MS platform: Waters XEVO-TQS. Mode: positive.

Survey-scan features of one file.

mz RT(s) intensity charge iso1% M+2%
81.811 16 8.9e6 - - -
201.726 41 8.8e6 - - -
207.488 41 7.9e6 - - -
120.226 44 8.1e6 - - -
257.551 60 1.1e7 - - -
350.695 60 8.1e6 - - -
209.344 60 7.9e6 - - -
142.186 63 1.1e7 - - -
331.811 63 9.0e6 - - -
200.061 63 9.0e6 - - -
252.109 66 1.0e7 - - -
259.983 70 1.0e7 - - -
210.240 73 9.3e6 - - -
345.574 73 9.0e6 - - -
163.313 76 9.5e6 - - -
351.080 76 9.3e6 - - -
260.047 79 9.5e6 - - -
345.638 79 9.5e6 - - -
350.888 79 8.5e6 - - -
260.111 79 8.4e6 - - -
168.947 82 1.1e7 - - -
349.927 82 1.1e7 - - -
350.824 82 9.3e6 - - -
349.799 82 9.2e6 - - -
122.339 85 1.3e7 - - -
228.230 85 9.4e6 - - -
349.735 85 8.5e6 - - -
322.144 92 1.1e7 - - -
323.873 92 1.1e7 - - -
167.346 92 9.8e6 - - -
347.751 92 9.3e6 - - -
209.664 92 9.1e6 - - -
347.623 92 9.0e6 - - -
181.111 95 7.5e7 - - -
181.047 95 7.1e7 - - -
180.983 95 7.0e7 - - -
180.855 95 6.8e7 - - -
181.175 95 6.7e7 - - -
180.919 95 6.7e7 - - -
180.791 95 6.5e7 - - -
181.239 95 6.5e7 - - -
180.727 95 5.9e7 - - -
180.663 95 5.5e7 - - -
180.599 95 4.6e7 - - -
181.303 95 4.5e7 - - -
180.535 95 3.2e7 - - -
181.367 95 2.7e7 - - -
321.696 95 1.3e7 - - -
321.632 95 1.2e7 - - -
322.208 95 1.1e7 - - -
323.809 95 1.1e7 - - -
321.504 95 1.1e7 - - -
323.681 95 1.0e7 - - -
347.879 95 1.0e7 - - -
324.065 95 1.0e7 - - -
210.625 95 8.9e6 - - -
348.007 95 8.7e6 - - -
257.615 98 1.1e7 - - -
350.952 98 1.1e7 - - -
167.410 98 9.8e6 - - -
259.855 98 9.8e6 - - -
141.610 98 9.4e6 - - -
349.863 98 8.7e6 - - -
147.244 101 9.7e6 - - -
210.689 101 9.2e6 - - -
158.127 108 9.7e7 - - -
332.195 108 9.7e7 - - -
157.935 108 9.5e7 - - -
157.999 108 9.5e7 - - -
158.063 108 9.4e7 - - -
157.871 108 9.3e7 - - -
157.743 108 9.2e7 - - -
157.807 108 9.1e7 - - -
332.003 108 9.1e7 - - -
331.939 108 8.3e7 - - -
158.191 108 7.9e7 - - -
157.679 108 7.6e7 - - -
158.255 108 7.4e7 - - -
157.615 108 7.2e7 - - -
331.875 108 6.8e7 - - -
227.974 108 6.0e7 - - -
228.166 108 6.0e7 - - -
124.259 108 5.5e7 - - -
227.910 108 5.5e7 - - -
157.551 108 5.5e7 - - -
158.319 108 5.2e7 - - -
124.323 108 4.8e7 - - -
226.245 108 4.0e7 - - -
123.747 108 4.0e7 - - -
247.180 108 3.9e7 - - -
201.086 108 3.5e7 - - -
346.150 108 2.8e7 - - -
346.022 108 2.8e7 - - -
158.383 108 2.8e7 - - -
200.061 108 2.7e7 - - -
142.186 108 2.6e7 - - -
199.933 108 2.4e7 - - -
157.487 108 2.4e7 - - -
201.790 108 2.4e7 - - -
200.125 108 2.2e7 - - -
